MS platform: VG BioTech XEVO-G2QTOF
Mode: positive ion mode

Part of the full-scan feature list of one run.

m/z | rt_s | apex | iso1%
256.081 | 74 | 3.2e2 | -
131.033 | 74 | 1.6e2 | -
147.028 | 74 | 5.7e2 | -
152.056 | 74 | 4.3e2 | -
130.019 | 74 | 1.4e2 | -
382.015 | 75 | 1.9e2 | -
130.125 | 75 | 1.5e2 | -
146.093 | 75 | 3.7e2 | -
98.983 | 75 | 3.6e2 | -
140.996 | 75 | 1.8e2 | -
171.032 | 75 | 1.4e2 | -
215.139 | 76 | 4.3e2 | -
175.024 | 76 | 4.0e2 | -
128.952 | 76 | 2.7e2 | -
238.091 | 76 | 2.2e2 | -
307.090 | 76 | 2.0e2 | -
343.912 | 76 | 2.0e2 | -
393.980 | 76 | 6.7e2 | -
263.954 | 76 | 6.2e2 | -
335.942 | 76 | 5.6e2 | -
101.022 | 76 | 2.1e2 | -
186.998 | 76 | 1.9e2 | -
145.098 | 76 | 1.5e2 | -
153.126 | 76 | 1.3e2 | -
111.007 | 76 | 8.8e2 | -
277.034 | 76 | 4.2e2 | -
189.043 | 76 | 3.5e2 | -
203.049 | 76 | 1.8e2 | -
172.060 | 77 | 8.2e2 | -
437.970 | 77 | 4.4e2 | -
140.004 | 77 | 1.5e2 | -
141.021 | 77 | 1.5e2 | -
277.031 | 78 | 4.3e2 | -
84.081 | 78 | 2.1e2 | -
507.031 | 78 | 1.7e2 | -
265.107 | 80 | 2.7e2 | -
208.060 | 80 | 2.6e2 | -
315.002 | 80 | 1.6e2 | -
525.185 | 81 | 6.4e2 | -
424.143 | 81 | 5.9e2 | 19
